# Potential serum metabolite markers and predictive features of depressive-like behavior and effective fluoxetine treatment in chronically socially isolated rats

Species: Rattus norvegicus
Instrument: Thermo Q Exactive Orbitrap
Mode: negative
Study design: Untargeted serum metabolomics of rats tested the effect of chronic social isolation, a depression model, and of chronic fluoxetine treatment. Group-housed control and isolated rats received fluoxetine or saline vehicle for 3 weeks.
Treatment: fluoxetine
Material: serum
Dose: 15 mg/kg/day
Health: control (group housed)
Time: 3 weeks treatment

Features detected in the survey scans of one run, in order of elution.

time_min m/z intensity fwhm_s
16.65 87.0207 9.2e3 50
16.65 452.9225 8.1e3 26
16.76 61.9882 4.0e5 30
16.76 132.8690 3.1e5 17
16.76 174.0027 2.4e5 36
16.76 116.9084 1.5e5 66
16.76 155.8752 1.5e5 17
16.76 219.1354 1.3e5 16
16.76 157.8730 7.2e4 17
16.76 146.9842 3.9e4 17
16.76 346.1255 3.7e4 13
16.76 262.9896 2.5e4 10
16.76 89.0368 1.6e4 20
16.82 129.0570 3.7e5 39
16.82 96.9609 2.1e5 36
16.82 117.0570 1.2e5 449
16.82 208.9351 1.6e4 23
16.82 196.9211 1.1e4 66
16.82 229.9374 9.7e3 135
16.82 160.0228 8.3e3 53
16.87 225.0998 4.4e5 13
16.87 91.0293 2.5e5 89
16.87 135.0311 1.9e5 69
16.87 332.0316 1.3e5 13
16.87 293.1757 1.0e5 43
16.87 277.1403 8.8e4 16
16.87 71.0139 8.3e4 33
16.87 102.9579 8.1e4 201
16.87 172.9586 7.3e4 20
16.87 147.0310 5.6e4 20
16.87 149.0464 5.5e4 40
16.87 241.0864 4.8e4 13
16.87 89.0140 3.7e4 23
16.87 218.9637 3.5e4 23
16.87 116.0366 3.4e4 630
16.87 176.0571 3.2e4 59
16.87 217.1196 2.7e4 16
16.87 286.0259 2.4e4 13
16.87 257.1119 1.9e4 30
16.87 142.0520 1.8e4 462
16.87 381.1728 1.8e4 13
16.87 316.1148 1.5e4 49
16.87 157.0516 1.5e4 43
16.87 234.9945 1.5e4 13
16.87 77.0155 1.4e4 20
16.87 527.1025 1.4e4 16
16.87 180.0604 1.3e4 49
16.87 154.9973 1.3e4 16
16.87 349.0603 1.2e4 13
16.87 165.0314 9.8e3 49
16.87 205.0543 9.6e3 13
16.87 427.0029 8.1e3 13
16.87 227.0666 8.1e3 26
16.93 291.0284 3.5e5 16
16.93 89.0222 3.2e5 49
16.93 213.0862 2.8e5 13
16.93 153.1135 2.6e5 13
16.93 101.0254 2.5e5 13
16.93 391.1284 1.8e5 13
16.93 274.1772 1.3e5 10
16.93 307.1510 1.1e5 20
16.93 280.9995 7.8e4 13
16.93 89.0469 6.6e4 20
16.93 432.1316 5.9e4 13
16.93 313.1855 5.9e4 13
16.93 140.9872 5.2e4 201
16.93 459.1157 4.9e4 13
16.93 230.0760 3.8e4 20
16.93 244.1667 3.5e4 20
16.93 281.0730 3.3e4 13
16.93 325.1613 2.9e4 13
16.93 73.0296 2.8e4 102
16.93 381.0997 2.7e4 13
16.93 104.9549 2.7e4 86
16.93 289.0330 2.6e4 13
16.93 259.0784 2.4e4 13
16.93 203.0575 2.2e4 13
16.93 275.0560 2.1e4 13
16.93 282.9966 2.1e4 13
16.93 359.0157 2.1e4 16
16.93 270.9708 1.9e4 16
16.93 245.0230 1.9e4 13
16.93 196.0550 1.1e4 36
16.93 272.9677 9.8e3 16
16.93 338.1972 9.5e3 132
16.93 319.0631 8.7e3 13
16.98 154.9485 2.9e4 23
16.98 375.1385 1.5e4 20
16.98 173.9582 1.4e4 30
16.98 308.0190 9.7e3 16
17.04 89.0278 2.4e5 33
17.04 92.9285 3.8e4 333
17.04 335.0547 1.4e4 23
17.04 220.0079 1.3e4 49
17.09 174.0027 2.9e5 13
17.09 201.0387 1.9e5 152
17.09 269.0877 1.4e5 36
17.09 211.9140 3.5e4 136
17.09 224.9997 3.2e4 185
17.09 262.9895 3.0e4 10
17.09 229.9525 3.0e4 20
17.09 178.9211 2.9e4 13
17.09 121.9453 2.3e4 257
17.09 230.1512 1.9e4 20
17.09 88.0412 1.2e4 76
17.09 267.0720 1.1e4 46
17.09 186.9236 1.1e4 89
17.09 101.9819 1.0e4 113
17.15 239.1152 1.8e5 17
17.15 324.0923 1.6e4 13
17.15 187.0087 1.3e4 106
17.15 77.0153 1.3e4 20
17.15 121.0056 9.1e3 175
17.20 137.0255 8.4e4 710
17.20 202.1204 8.0e4 13
17.20 127.0162 4.2e4 866
17.20 148.9922 2.5e4 43
17.20 158.0469 1.3e4 43
17.20 169.0878 9.4e3 59
17.20 166.0518 8.6e3 136
17.20 95.0257 8.0e3 33
17.26 277.0127 2.9e5 13
17.26 157.0127 2.9e5 195
17.26 101.0254 2.7e5 96
17.26 129.9769 1.6e5 20
17.26 199.0706 1.4e5 13
17.26 122.0260 1.1e5 932
17.26 363.0973 1.1e5 13
17.26 318.0158 1.1e5 13
17.26 221.0127 9.4e4 59
17.26 89.0028 6.8e4 33
17.26 266.9839 6.5e4 13
17.26 216.0605 4.8e4 13
17.26 243.0962 3.4e4 13
17.26 251.0772 3.3e4 36
17.26 151.0411 2.5e4 410
17.26 144.0313 2.4e4 13
17.26 187.9426 2.3e4 109
17.26 133.0518 2.3e4 43
17.26 256.9553 2.1e4 13
17.26 267.0571 2.1e4 13
17.26 255.1100 2.1e4 10
17.26 261.0403 2.1e4 13
17.26 345.0004 2.0e4 16
17.26 231.0075 1.9e4 13
17.26 189.0419 1.8e4 13
17.26 321.0387 1.5e4 16
17.26 181.0727 1.4e4 125
17.26 112.9838 1.2e4 40
17.26 236.1057 1.2e4 16
17.26 136.0344 1.1e4 89
17.26 275.0332 1.1e4 13
17.26 123.0627 9.3e3 112
17.26 191.0206 8.0e3 53
17.31 233.1508 2.1e5 13
17.31 71.0139 8.7e4 66
17.31 187.0426 7.6e4 40
17.31 96.9704 5.5e4 336
17.31 261.0660 3.9e4 10
17.31 138.0320 3.1e4 76
17.31 89.0464 3.1e4 16
17.31 173.1303 2.4e4 13
17.31 186.0463 2.0e4 36
17.31 214.0337 1.0e4 53
17.31 78.9594 9.5e3 129
17.31 118.0172 8.9e3 66
17.37 129.0206 2.9e4 152
17.37 171.9873 1.6e4 40
17.37 112.9829 1.5e4 66
17.37 118.0604 1.0e4 20
17.42 75.0089 3.4e5 20
17.42 238.9497 1.3e4 40
17.42 240.9469 1.1e4 40
17.48 174.0027 2.9e5 274
17.48 146.9841 5.0e4 320
17.48 580.2783 1.0e4 40
17.48 233.9305 9.5e3 20
17.48 177.0129 8.9e3 188
17.48 203.0054 8.8e3 122
17.53 89.0279 2.4e5 63
17.53 118.9054 2.1e5 73
17.53 235.9264 1.0e5 10
17.53 242.0521 3.5e4 50
17.53 211.0842 2.4e4 20
17.53 87.0083 2.3e4 53
17.53 207.9317 1.4e4 36
17.59 282.9577 8.2e3 40
17.59 180.9245 8.2e3 69
17.64 112.0054 9.9e3 155
17.70 116.9084 2.4e5 30
17.70 73.9707 1.1e5 135
17.70 121.0420 1.1e4 56
17.70 94.0395 9.2e3 23
17.75 146.9397 3.1e5 169
17.75 155.8752 2.0e5 43
17.75 161.0941 1.7e5 13
17.75 157.8731 1.0e5 297
17.75 89.0156 5.1e4 70
17.75 89.0340 4.6e4 17
17.75 215.0334 4.4e4 50
